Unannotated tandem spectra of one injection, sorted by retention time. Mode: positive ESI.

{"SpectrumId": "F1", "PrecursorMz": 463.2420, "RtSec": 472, "data": [[112.120, 30], [165.098, 44], [239.134, 31], [251.125, 29], [309.177, 29], [349.204, 29], [375.261, 100], [375.288, 44], [401.271, 65], [436.760, 35], [445.255, 68], [445.282, 37], [446.287, 55], [446.333, 30]]}

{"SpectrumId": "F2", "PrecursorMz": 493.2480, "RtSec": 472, "data": [[107.088, 25], [142.129, 15], [255.160, 21], [263.209, 25], [292.209, 18], [335.223, 17], [391.255, 19], [391.277, 15], [411.263, 17], [431.276, 22], [431.322, 15], [447.270, 18], [475.271, 16], [493.246, 100]]}

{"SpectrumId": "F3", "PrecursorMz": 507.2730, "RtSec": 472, "data": [[277.147, 58], [305.172, 67], [335.195, 67], [407.238, 60], [445.284, 75], [445.314, 85], [448.255, 80], [448.274, 57], [449.264, 96], [489.287, 69], [489.313, 56], [489.335, 100], [490.253, 61], [490.324, 64]]}

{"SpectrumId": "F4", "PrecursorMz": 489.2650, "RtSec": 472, "data": [[239.097, 67], [259.211, 61], [325.700, 46], [334.198, 45], [345.121, 71], [353.221, 53], [362.194, 44], [387.257, 46], [389.194, 62], [407.245, 45], [429.234, 63], [431.250, 100], [471.289, 41], [472.318, 56]]}

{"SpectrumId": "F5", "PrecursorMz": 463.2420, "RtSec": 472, "data": [[123.079, 43], [135.090, 30], [221.118, 27], [277.143, 38], [278.155, 30], [333.214, 35], [375.247, 41], [375.273, 33], [381.256, 26], [402.287, 33], [403.207, 40], [405.235, 30], [445.258, 100], [445.299, 34]]}

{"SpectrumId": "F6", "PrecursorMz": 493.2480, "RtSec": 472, "data": [[183.110, 10], [223.131, 11], [235.130, 12], [281.141, 11], [281.218, 14], [337.184, 13], [405.259, 12], [406.246, 13], [417.271, 12], [431.273, 20], [433.235, 13], [433.258, 24], [475.302, 25], [493.254, 100]]}

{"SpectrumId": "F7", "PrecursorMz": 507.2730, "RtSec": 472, "data": [[123.081, 97], [133.104, 52], [295.152, 47], [298.169, 48], [335.184, 48], [351.168, 47], [394.246, 50], [419.304, 50], [447.252, 52], [447.277, 100], [450.266, 61], [467.257, 57], [489.238, 51], [489.318, 77]]}

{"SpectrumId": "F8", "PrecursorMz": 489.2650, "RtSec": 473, "data": [[137.100, 7], [181.086, 6], [221.114, 7], [319.196, 6], [362.227, 9], [401.265, 13], [431.239, 8], [445.289, 7], [449.252, 7], [471.244, 7], [471.291, 7], [472.308, 10], [472.354, 7], [489.262, 100]]}

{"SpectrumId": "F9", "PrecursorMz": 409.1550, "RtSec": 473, "data": [[110.033, 36], [123.043, 39], [137.101, 47], [165.055, 35], [197.161, 45], [210.081, 81], [210.092, 100], [210.099, 37], [227.142, 62], [234.077, 38], [324.160, 50], [347.293, 38], [349.197, 46], [391.258, 87]]}

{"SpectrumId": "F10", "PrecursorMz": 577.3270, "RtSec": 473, "data": [[127.073, 39], [190.162, 48], [209.126, 48], [279.173, 39], [365.165, 44], [383.275, 38], [405.310, 41], [424.214, 47], [460.298, 37], [483.845, 100], [505.340, 76], [518.318, 40], [559.323, 73], [560.327, 77]]}

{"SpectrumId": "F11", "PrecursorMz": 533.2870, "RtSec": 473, "data": [[95.085, 89], [109.068, 66], [112.108, 76], [194.136, 90], [233.076, 65], [288.173, 84], [417.220, 65], [445.297, 99], [473.375, 67], [476.374, 75], [476.752, 66], [515.297, 100], [516.339, 78], [516.406, 79]]}

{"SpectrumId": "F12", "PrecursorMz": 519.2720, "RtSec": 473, "data": [[123.083, 68], [133.064, 67], [293.135, 73], [319.147, 59], [331.133, 57], [379.107, 55], [387.259, 51], [395.081, 51], [460.242, 73], [461.289, 67], [501.276, 59], [501.297, 56], [501.316, 100], [502.330, 62]]}

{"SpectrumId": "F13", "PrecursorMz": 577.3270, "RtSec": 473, "data": [[111.088, 64], [112.112, 67], [123.086, 70], [217.091, 58], [224.174, 67], [377.253, 56], [385.162, 51], [445.261, 60], [459.289, 69], [467.260, 69], [471.245, 100], [499.847, 50], [518.261, 50], [559.324, 47]]}

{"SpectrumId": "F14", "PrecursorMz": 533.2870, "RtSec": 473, "data": [[123.082, 90], [135.088, 70], [289.133, 78], [293.158, 72], [307.153, 100], [321.167, 74], [356.176, 69], [403.254, 64], [471.287, 81], [473.250, 99], [473.294, 82], [475.308, 69], [515.294, 69], [515.317, 86]]}

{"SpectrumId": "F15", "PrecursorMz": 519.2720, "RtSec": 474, "data": [[123.076, 27], [133.061, 100], [264.104, 35], [331.132, 78], [370.185, 27], [408.203, 42], [459.243, 32], [459.277, 49], [460.222, 27], [461.329, 31], [501.246, 44], [501.282, 56], [501.323, 59], [502.251, 33]]}

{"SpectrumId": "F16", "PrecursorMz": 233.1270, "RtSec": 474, "data": [[77.041, 7], [79.056, 5], [103.054, 3], [106.068, 100], [133.074, 8], [134.061, 18], [135.066, 6], [146.108, 3], [151.087, 13]]}

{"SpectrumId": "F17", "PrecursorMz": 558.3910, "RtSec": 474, "data": [[59.053, 17], [115.075, 11], [117.091, 100], [117.097, 47], [175.136, 68], [215.183, 11], [233.169, 12], [233.179, 17], [277.143, 15], [291.211, 11], [455.848, 13], [477.097, 16], [541.281, 12], [541.308, 13]]}

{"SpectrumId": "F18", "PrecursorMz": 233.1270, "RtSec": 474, "data": [[77.042, 4], [79.057, 4], [106.067, 100], [107.077, 5], [112.126, 4], [119.093, 6], [121.106, 4], [133.077, 12], [133.085, 13], [134.059, 12], [134.065, 7], [147.118, 4], [151.085, 5], [160.113, 4]]}

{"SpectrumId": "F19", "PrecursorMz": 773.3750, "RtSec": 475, "data": [[331.132, 37], [387.193, 100], [388.201, 13]]}

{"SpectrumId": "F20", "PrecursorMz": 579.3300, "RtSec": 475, "data": [[112.112, 77], [140.121, 69], [141.098, 97], [193.095, 76], [293.153, 69], [303.317, 79], [351.221, 80], [371.177, 100], [372.239, 73], [392.015, 69], [422.202, 81], [422.762, 71], [517.361, 69], [526.377, 79]]}

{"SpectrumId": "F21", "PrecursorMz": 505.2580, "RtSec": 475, "data": [[121.102, 59], [333.173, 37], [335.227, 44], [361.191, 39], [417.281, 79], [417.315, 43], [430.250, 37], [443.320, 42], [445.258, 100], [446.260, 42], [461.309, 42], [487.300, 99], [487.347, 60], [488.290, 36]]}

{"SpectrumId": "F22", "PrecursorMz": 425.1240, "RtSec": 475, "data": [[83.084, 69], [123.079, 81], [123.116, 72], [137.098, 92], [141.055, 73], [151.110, 71], [173.144, 76], [186.099, 73], [239.176, 60], [247.213, 74], [363.217, 100], [385.155, 68], [385.205, 78], [407.249, 73]]}

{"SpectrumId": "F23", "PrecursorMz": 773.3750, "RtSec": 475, "data": [[154.120, 5], [331.136, 45], [332.132, 7], [387.195, 100], [387.219, 19], [388.196, 23], [413.142, 9], [549.835, 5], [573.288, 6], [590.333, 5], [710.284, 8], [712.727, 9], [734.708, 5], [773.378, 27]]}

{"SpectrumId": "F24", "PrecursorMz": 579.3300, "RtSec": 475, "data": [[236.139, 56], [240.194, 59], [273.197, 57], [297.171, 53], [453.332, 49], [480.275, 46], [505.292, 48], [519.294, 53], [519.340, 48], [528.959, 45], [561.274, 47], [561.333, 100], [562.332, 61], [563.329, 44]]}

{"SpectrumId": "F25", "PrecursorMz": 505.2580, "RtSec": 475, "data": [[133.066, 51], [197.117, 37], [205.098, 34], [325.223, 40], [336.020, 37], [361.219, 44], [379.703, 51], [417.275, 37], [445.265, 100], [447.268, 80], [458.303, 81], [487.298, 68], [488.286, 40], [497.789, 51]]}

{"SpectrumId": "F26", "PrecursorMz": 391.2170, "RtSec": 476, "data": [[109.106, 48], [123.079, 89], [219.100, 50], [221.132, 58], [253.139, 50], [265.177, 40], [291.183, 54], [303.215, 60], [303.234, 59], [304.231, 46], [331.178, 47], [333.208, 100], [373.230, 46], [373.244, 37]]}

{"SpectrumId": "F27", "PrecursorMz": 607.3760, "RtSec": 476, "data": [[229.042, 77], [229.053, 83], [295.132, 74], [335.183, 63], [359.263, 68], [391.272, 85], [422.235, 81], [435.213, 85], [451.300, 72], [491.722, 59], [556.601, 64], [564.373, 91], [590.359, 100], [601.337, 64]]}

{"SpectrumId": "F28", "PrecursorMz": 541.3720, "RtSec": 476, "data": [[59.050, 16], [117.092, 100], [175.135, 28], [179.113, 8], [193.126, 10], [221.140, 9], [359.227, 9], [417.311, 8], [442.299, 9], [497.373, 8], [497.795, 10], [511.842, 8], [523.313, 10], [541.371, 25]]}

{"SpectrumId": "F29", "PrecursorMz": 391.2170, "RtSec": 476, "data": [[109.071, 33], [126.131, 42], [211.109, 34], [219.104, 44], [223.151, 30], [225.170, 45], [250.135, 31], [253.146, 34], [304.240, 32], [310.283, 44], [331.190, 53], [333.209, 100], [373.214, 39], [374.271, 29]]}

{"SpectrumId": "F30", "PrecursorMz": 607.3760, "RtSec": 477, "data": [[362.201, 52], [379.189, 53], [380.013, 42], [396.253, 67], [417.236, 42], [439.249, 47], [439.267, 46], [546.314, 54], [567.282, 42], [571.852, 100], [589.330, 85], [589.412, 42], [590.349, 85], [598.388, 43]]}

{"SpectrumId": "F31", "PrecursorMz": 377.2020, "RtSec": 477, "data": [[112.116, 16], [119.085, 18], [121.103, 19], [139.079, 15], [187.111, 21], [277.081, 16], [289.213, 28], [290.226, 24], [295.159, 18], [319.189, 100], [319.219, 13], [336.193, 22], [359.222, 71], [360.232, 34]]}

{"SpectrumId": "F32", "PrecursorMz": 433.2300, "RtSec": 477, "data": [[173.104, 32], [261.157, 32], [263.161, 37], [316.172, 31], [333.135, 43], [345.241, 68], [351.142, 38], [371.254, 51], [372.266, 57], [373.201, 36], [375.226, 100], [393.233, 50], [415.187, 42], [415.249, 84]]}

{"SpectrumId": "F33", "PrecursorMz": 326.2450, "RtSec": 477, "data": [[95.090, 9], [96.092, 10], [119.087, 13], [131.087, 17], [147.114, 11], [147.123, 21], [157.104, 13], [175.114, 79], [184.207, 13], [203.108, 100], [203.122, 21], [217.126, 8], [252.175, 9], [308.189, 13]]}

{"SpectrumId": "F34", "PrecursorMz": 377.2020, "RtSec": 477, "data": [[111.080, 13], [112.117, 20], [121.100, 12], [123.084, 17], [135.116, 13], [173.141, 12], [263.228, 12], [295.159, 48], [296.162, 16], [297.190, 12], [319.189, 100], [320.194, 19], [331.231, 26], [359.221, 63]]}

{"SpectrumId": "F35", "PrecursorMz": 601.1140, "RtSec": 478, "data": [[149.025, 8], [171.006, 5], [207.066, 24], [229.047, 100], [230.051, 6], [413.126, 3], [435.107, 4]]}

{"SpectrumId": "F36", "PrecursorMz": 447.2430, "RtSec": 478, "data": [[135.092, 8], [237.114, 8], [359.254, 37], [385.270, 14], [387.209, 15], [389.195, 9], [389.224, 10], [389.238, 24], [390.231, 10], [429.250, 10], [429.271, 14], [430.272, 18], [430.302, 7], [447.238, 100]]}

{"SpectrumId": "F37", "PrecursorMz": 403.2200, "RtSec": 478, "data": [[203.107, 12], [223.230, 9], [235.136, 13], [263.131, 13], [303.245, 39], [304.250, 11], [315.196, 9], [321.254, 100], [322.177, 10], [323.268, 10], [343.190, 8], [345.187, 9], [345.207, 12], [358.282, 9]]}

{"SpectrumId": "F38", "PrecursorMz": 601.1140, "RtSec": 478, "data": [[149.024, 7], [171.007, 5], [207.066, 24], [229.047, 100], [230.052, 5], [413.126, 5], [435.107, 5]]}

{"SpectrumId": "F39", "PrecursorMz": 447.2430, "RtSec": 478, "data": [[200.159, 5], [251.132, 6], [359.254, 10], [360.265, 9], [385.268, 10], [387.218, 8], [389.219, 6], [389.234, 20], [389.247, 6], [401.263, 7], [429.224, 5], [429.269, 14], [430.267, 10], [447.240, 100]]}

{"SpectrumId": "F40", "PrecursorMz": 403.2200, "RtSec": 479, "data": [[83.088, 14], [135.084, 15], [193.079, 11], [207.138, 13], [233.156, 10], [263.131, 12], [303.243, 15], [304.244, 19], [321.255, 100], [322.253, 15], [322.266, 10], [324.277, 12], [342.423, 13], [385.236, 17]]}

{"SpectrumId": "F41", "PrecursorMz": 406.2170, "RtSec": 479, "data": [[177.128, 25], [205.123, 100], [206.126, 11], [206.142, 3], [233.120, 12], [237.149, 24], [238.149, 4], [265.144, 95], [266.147, 15], [269.175, 8], [323.271, 4], [324.274, 5], [389.233, 4]]}

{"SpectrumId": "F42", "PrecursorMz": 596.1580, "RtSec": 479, "data": [[149.024, 28], [207.065, 100], [208.071, 6], [355.081, 8], [413.124, 25], [414.126, 4], [561.140, 9]]}

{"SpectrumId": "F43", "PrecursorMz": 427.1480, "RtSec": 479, "data": [[109.064, 46], [115.079, 48], [123.081, 100], [145.102, 51], [175.122, 78], [203.077, 43], [215.122, 45], [228.128, 61], [236.151, 55], [252.121, 53], [261.197, 51], [386.211, 59], [386.234, 53], [410.230, 59]]}

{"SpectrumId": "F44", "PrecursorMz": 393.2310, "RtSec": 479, "data": [[99.088, 23], [121.099, 21], [123.076, 22], [197.079, 54], [209.083, 24], [249.184, 23], [255.126, 100], [305.255, 37], [317.219, 30], [333.212, 42], [335.193, 20], [353.188, 33], [375.249, 55], [376.253, 25]]}

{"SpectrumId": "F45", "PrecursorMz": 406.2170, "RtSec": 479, "data": [[149.138, 3], [177.129, 34], [205.123, 100], [206.130, 11], [209.158, 4], [219.137, 3], [233.117, 18], [233.128, 4], [237.150, 29], [265.144, 97], [266.148, 13], [269.177, 10], [319.223, 3]]}

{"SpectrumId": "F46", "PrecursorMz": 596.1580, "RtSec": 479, "data": [[149.025, 29], [207.066, 100], [208.071, 8], [355.084, 8], [413.125, 30], [561.140, 12], [562.143, 3]]}

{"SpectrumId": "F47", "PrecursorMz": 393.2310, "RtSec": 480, "data": [[127.113, 3], [137.096, 3], [197.081, 8], [247.199, 3], [255.122, 8], [267.186, 4], [305.243, 6], [331.260, 3], [335.192, 5], [335.218, 8], [335.235, 3], [375.248, 4], [375.265, 3], [393.226, 100]]}

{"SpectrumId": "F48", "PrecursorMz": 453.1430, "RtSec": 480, "data": [[123.081, 82], [123.092, 71], [148.115, 94], [217.156, 66], [224.146, 79], [250.149, 74], [295.173, 72], [371.275, 64], [389.259, 67], [392.252, 87], [412.247, 84], [412.264, 100], [434.689, 78], [436.311, 65]]}

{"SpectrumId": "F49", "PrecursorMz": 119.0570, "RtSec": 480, "data": [[58.068, 9], [74.023, 8], [77.038, 33], [77.048, 30], [78.041, 15], [78.046, 50], [91.057, 100], [92.060, 6], [102.046, 17], [103.055, 70], [104.058, 17], [104.065, 25], [115.054, 14], [115.061, 6]]}

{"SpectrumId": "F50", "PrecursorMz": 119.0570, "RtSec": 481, "data": [[62.022, 17], [65.037, 12], [77.038, 37], [78.044, 18], [78.050, 44], [89.043, 15], [91.057, 100], [93.076, 18], [103.055, 62], [104.061, 32], [104.068, 17], [115.057, 34], [116.061, 14], [117.072, 16]]}

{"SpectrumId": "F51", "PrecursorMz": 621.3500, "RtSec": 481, "data": [[109.103, 4], [403.793, 4], [407.215, 6], [415.239, 7], [441.358, 4], [491.756, 6], [586.380, 4], [602.360, 7], [603.330, 5], [603.365, 4], [604.299, 4], [605.370, 5], [606.191, 4], [621.351, 100]]}

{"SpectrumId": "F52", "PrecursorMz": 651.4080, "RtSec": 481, "data": [[123.081, 100], [195.107, 34], [217.167, 29], [265.152, 29], [412.262, 37], [456.755, 32], [464.778, 31], [478.254, 46], [489.296, 29], [501.295, 32], [535.535, 29], [633.398, 38], [634.321, 33], [634.369, 42]]}

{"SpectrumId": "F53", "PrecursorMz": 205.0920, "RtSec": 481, "data": [[91.051, 39], [91.055, 100], [93.071, 40], [105.070, 93], [107.085, 95], [115.058, 66], [117.072, 55], [121.063, 50], [121.099, 44], [129.069, 62], [131.085, 60], [135.079, 60], [144.096, 49], [149.096, 34]]}

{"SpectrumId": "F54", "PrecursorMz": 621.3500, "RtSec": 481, "data": [[274.207, 3], [338.717, 5], [347.730, 3], [376.227, 4], [390.269, 3], [402.941, 3], [468.530, 3], [468.774, 4], [482.312, 3], [492.047, 3], [510.299, 3], [515.031, 3], [587.344, 3], [621.358, 100]]}

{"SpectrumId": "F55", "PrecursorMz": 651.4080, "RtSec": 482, "data": [[221.118, 49], [329.265, 73], [349.252, 77], [449.267, 48], [503.268, 97], [522.321, 68], [546.685, 91], [565.353, 83], [613.332, 90], [617.886, 87], [634.362, 100], [634.464, 47], [635.353, 58], [643.363, 52]]}

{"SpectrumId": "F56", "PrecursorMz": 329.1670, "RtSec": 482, "data": [[119.091, 7], [121.107, 10], [135.080, 5], [149.097, 10], [149.132, 9], [159.117, 16], [159.127, 7], [165.139, 6], [177.128, 100], [178.130, 8], [205.124, 73], [206.132, 5], [219.138, 5], [237.149, 5]]}

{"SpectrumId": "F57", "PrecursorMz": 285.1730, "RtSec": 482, "data": [[105.036, 34], [105.071, 32], [132.054, 32], [142.081, 31], [158.099, 49], [169.101, 35], [192.030, 33], [197.131, 100], [197.145, 54], [211.119, 31], [214.161, 32], [227.139, 76], [228.168, 45], [256.221, 36]]}

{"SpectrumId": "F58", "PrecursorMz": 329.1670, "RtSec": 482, "data": [[107.088, 5], [121.102, 19], [149.098, 5], [149.131, 11], [149.144, 6], [159.116, 14], [159.125, 5], [163.113, 5], [165.136, 5], [177.128, 100], [178.131, 12], [187.110, 6], [205.122, 58], [205.135, 12]]}

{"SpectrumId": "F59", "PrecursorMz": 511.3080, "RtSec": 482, "data": [[146.066, 15], [257.167, 11], [299.224, 11], [325.263, 12], [329.181, 19], [429.160, 14], [434.229, 12], [438.220, 11], [439.193, 11], [449.136, 11], [452.301, 12], [470.245, 12], [493.275, 10], [511.305, 100]]}

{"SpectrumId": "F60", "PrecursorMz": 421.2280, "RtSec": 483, "data": [[165.092, 35], [175.114, 45], [235.141, 65], [251.158, 35], [333.242, 44], [338.284, 45], [345.214, 51], [361.243, 48], [363.215, 100], [363.252, 47], [363.264, 38], [403.241, 51], [403.287, 64], [404.234, 35]]}

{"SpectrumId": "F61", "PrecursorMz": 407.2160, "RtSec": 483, "data": [[135.082, 32], [205.123, 34], [206.119, 36], [206.127, 59], [237.148, 64], [238.153, 30], [251.124, 29], [263.171, 31], [266.150, 100], [305.239, 37], [325.166, 53], [347.219, 42], [349.244, 29], [389.258, 40]]}

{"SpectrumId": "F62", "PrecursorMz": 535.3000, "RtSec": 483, "data": [[121.107, 89], [123.080, 43], [211.137, 43], [291.205, 47], [307.192, 43], [334.190, 44], [335.190, 47], [367.823, 60], [447.321, 49], [475.268, 83], [499.303, 39], [517.249, 52], [517.281, 100], [517.321, 71]]}

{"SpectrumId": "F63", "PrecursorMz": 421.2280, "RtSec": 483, "data": [[123.079, 20], [147.118, 19], [175.156, 17], [187.119, 21], [293.174, 17], [333.244, 24], [334.246, 23], [359.270, 35], [361.245, 22], [364.260, 18], [377.270, 39], [403.253, 55], [404.258, 22], [421.223, 100]]}

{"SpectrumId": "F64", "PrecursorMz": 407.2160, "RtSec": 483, "data": [[107.085, 53], [109.066, 55], [124.079, 72], [133.103, 85], [177.090, 67], [178.130, 55], [193.101, 52], [206.126, 67], [344.242, 49], [345.250, 50], [349.232, 69], [389.224, 70], [389.237, 91], [389.272, 100]]}

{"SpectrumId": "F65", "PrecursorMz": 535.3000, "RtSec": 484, "data": [[117.076, 56], [263.145, 56], [278.220, 55], [279.175, 65], [313.109, 89], [444.280, 65], [453.311, 57], [473.326, 56], [475.272, 100], [495.354, 53], [517.269, 55], [517.301, 51], [518.297, 52], [518.360, 51]]}

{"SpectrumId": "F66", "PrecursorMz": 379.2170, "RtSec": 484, "data": [[93.075, 55], [95.088, 68], [121.105, 39], [123.127, 26], [133.099, 30], [135.118, 29], [139.085, 53], [150.107, 37], [211.113, 35], [249.172, 35], [317.236, 29], [317.251, 100], [361.242, 48], [379.211, 46]]}

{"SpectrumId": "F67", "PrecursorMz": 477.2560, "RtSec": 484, "data": [[247.142, 60], [307.167, 42], [321.168, 49], [371.303, 68], [373.276, 56], [389.266, 55], [415.284, 100], [417.259, 40], [419.228, 65], [419.247, 55], [419.280, 64], [437.218, 48], [459.266, 47], [459.320, 55]]}

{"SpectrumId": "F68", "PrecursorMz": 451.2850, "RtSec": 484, "data": [[268.264, 100], [269.268, 17], [411.202, 3]]}

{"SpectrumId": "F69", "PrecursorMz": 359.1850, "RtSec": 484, "data": [[121.108, 27], [129.019, 100], [139.002, 80], [147.121, 26], [164.066, 29], [174.100, 21], [177.135, 21], [190.098, 25], [217.041, 21], [219.172, 29], [221.081, 20], [301.178, 22], [319.187, 36], [359.187, 22]]}

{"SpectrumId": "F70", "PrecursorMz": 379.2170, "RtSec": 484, "data": [[100.113, 25], [109.065, 24], [121.101, 44], [123.080, 33], [133.100, 40], [137.098, 35], [150.141, 24], [175.113, 26], [253.138, 25], [291.233, 26], [317.233, 31], [317.249, 76], [321.216, 45], [379.212, 100]]}

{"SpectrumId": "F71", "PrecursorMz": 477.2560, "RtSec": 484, "data": [[113.116, 53], [176.154, 40], [209.078, 37], [305.181, 42], [389.267, 50], [405.252, 39], [415.275, 50], [416.294, 42], [417.267, 78], [419.238, 61], [433.292, 61], [459.290, 82], [460.281, 39], [460.304, 100]]}

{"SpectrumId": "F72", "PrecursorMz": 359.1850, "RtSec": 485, "data": [[107.089, 52], [113.124, 33], [129.016, 47], [133.090, 32], [139.005, 100], [149.096, 39], [161.099, 25], [178.141, 43], [184.119, 26], [317.145, 36], [319.170, 27], [341.190, 33], [342.210, 27], [359.188, 75]]}

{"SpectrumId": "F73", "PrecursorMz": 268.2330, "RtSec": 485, "data": [[67.054, 24], [69.069, 18], [71.087, 46], [81.071, 27], [85.101, 23], [95.085, 100], [95.094, 31], [109.102, 66], [123.124, 16], [211.134, 16], [211.214, 29], [224.152, 21], [225.168, 15], [252.104, 19]]}

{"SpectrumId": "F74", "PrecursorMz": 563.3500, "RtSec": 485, "data": [[489.288, 43], [545.302, 45], [545.332, 100]]}

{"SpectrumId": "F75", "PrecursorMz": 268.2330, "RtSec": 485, "data": [[67.058, 32], [71.090, 33], [81.071, 47], [85.103, 84], [95.085, 100], [97.102, 26], [107.083, 26], [109.102, 89], [119.084, 21], [123.117, 26], [131.083, 23], [210.128, 26], [211.202, 35], [224.139, 23]]}

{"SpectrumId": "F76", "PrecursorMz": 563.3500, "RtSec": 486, "data": [[123.083, 100], [193.097, 41], [255.115, 97], [291.140, 43], [354.224, 60], [391.210, 39], [449.228, 41], [475.327, 55], [505.283, 70], [528.302, 48], [545.367, 51], [547.275, 44], [555.383, 39]]}

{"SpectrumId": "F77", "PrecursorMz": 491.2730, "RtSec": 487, "data": [[340.228, 43], [345.257, 49], [393.322, 39], [403.249, 42], [403.278, 49], [409.203, 36], [429.299, 65], [430.301, 85], [431.257, 42], [434.257, 48], [447.313, 43], [473.265, 36], [473.291, 100], [475.267, 46]]}

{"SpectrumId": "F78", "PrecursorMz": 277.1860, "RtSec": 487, "data": [[91.054, 82], [93.067, 38], [93.073, 26], [93.079, 28], [105.070, 34], [107.087, 39], [109.065, 46], [119.087, 66], [132.092, 27], [133.099, 48], [135.089, 28], [145.103, 41], [191.151, 27], [201.048, 100]]}

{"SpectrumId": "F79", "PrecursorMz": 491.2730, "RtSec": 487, "data": [[263.175, 9], [265.140, 10], [293.163, 12], [336.195, 10], [365.237, 9], [394.268, 9], [403.277, 15], [410.269, 11], [424.245, 9], [429.301, 18], [433.302, 9], [473.264, 11], [473.282, 10], [491.267, 100]]}

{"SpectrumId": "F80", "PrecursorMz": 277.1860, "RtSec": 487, "data": [[81.073, 63], [105.071, 72], [107.093, 61], [121.100, 95], [121.111, 61], [123.081, 92], [133.103, 54], [149.029, 52], [158.103, 73], [159.115, 81], [201.044, 99], [201.053, 99], [201.061, 63], [241.167, 100]]}

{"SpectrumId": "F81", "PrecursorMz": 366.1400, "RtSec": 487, "data": [[109.101, 8], [121.099, 6], [121.105, 5], [123.122, 5], [133.100, 5], [137.104, 5], [142.093, 5], [145.104, 7], [177.164, 6], [209.113, 5], [241.086, 100], [242.086, 5], [242.094, 5], [308.219, 6]]}

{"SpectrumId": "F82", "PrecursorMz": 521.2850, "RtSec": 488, "data": [[124.117, 63], [209.078, 98], [209.130, 63], [236.184, 60], [294.249, 62], [377.252, 83], [416.225, 82], [433.293, 74], [459.320, 73], [461.261, 82], [503.292, 59], [503.339, 67], [504.301, 66], [505.284, 100]]}

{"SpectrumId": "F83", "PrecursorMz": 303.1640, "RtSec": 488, "data": [[91.055, 80], [103.081, 59], [105.070, 52], [109.102, 64], [121.106, 99], [135.115, 62], [147.081, 100], [147.122, 73], [176.116, 62], [185.100, 92], [191.114, 89], [201.130, 91], [283.194, 66], [286.222, 57]]}

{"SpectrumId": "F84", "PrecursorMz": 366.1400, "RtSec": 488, "data": [[55.017, 11], [95.049, 11], [107.084, 13], [121.102, 13], [123.084, 12], [125.098, 15], [138.111, 13], [174.069, 15], [175.146, 13], [185.162, 12], [193.127, 11], [241.085, 100], [241.102, 16], [348.233, 15]]}

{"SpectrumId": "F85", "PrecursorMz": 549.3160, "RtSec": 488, "data": [[135.123, 51], [222.123, 93], [265.150, 61], [293.113, 79], [341.176, 52], [410.201, 52], [421.219, 79], [489.276, 61], [489.295, 87], [499.805, 55], [530.307, 57], [531.316, 100], [531.336, 76], [532.325, 67]]}

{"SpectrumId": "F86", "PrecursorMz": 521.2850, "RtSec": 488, "data": [[95.095, 55], [147.126, 47], [198.142, 40], [209.077, 48], [235.131, 43], [281.137, 47], [323.127, 39], [349.202, 45], [352.235, 39], [407.207, 53], [461.243, 48], [463.266, 59], [471.314, 39], [503.295, 100]]}

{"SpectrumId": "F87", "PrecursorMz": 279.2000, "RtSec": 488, "data": [[67.054, 4], [91.052, 3], [95.087, 6], [107.083, 3], [109.102, 4], [119.085, 3], [201.047, 100], [202.050, 11]]}

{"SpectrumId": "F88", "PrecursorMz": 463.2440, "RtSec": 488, "data": [[83.088, 52], [123.078, 66], [251.132, 100], [267.129, 45], [305.213, 62], [335.184, 54], [352.289, 45], [375.254, 52], [404.254, 49], [405.264, 55], [445.257, 65], [445.281, 76], [445.298, 64], [446.289, 65]]}

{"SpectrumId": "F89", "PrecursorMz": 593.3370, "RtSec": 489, "data": [[219.148, 5], [349.203, 3], [378.210, 4], [391.218, 3], [406.206, 3], [514.795, 3], [535.274, 3], [553.336, 3], [573.943, 3], [575.359, 5], [576.309, 3], [585.326, 3], [589.235, 3], [593.330, 100]]}

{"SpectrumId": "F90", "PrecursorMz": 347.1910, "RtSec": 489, "data": [[97.068, 62], [109.101, 80], [119.091, 88], [121.098, 48], [123.086, 70], [133.104, 49], [135.082, 43], [137.101, 46], [142.077, 53], [145.096, 55], [151.083, 44], [289.181, 100], [307.191, 45], [319.201, 36]]}

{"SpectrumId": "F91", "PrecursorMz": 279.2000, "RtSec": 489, "data": [[67.054, 4], [77.040, 4], [79.053, 4], [81.073, 12], [91.056, 3], [95.086, 6], [105.068, 5], [107.085, 7], [109.104, 5], [121.100, 3], [131.087, 4], [201.047, 100], [202.055, 8], [279.199, 7]]}

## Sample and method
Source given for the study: cover crops
Preparation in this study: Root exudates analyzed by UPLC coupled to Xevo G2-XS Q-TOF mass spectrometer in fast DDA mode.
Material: root exudate
Dataset: CoverCrop RootExudates LCMS/MS DDA
Accession: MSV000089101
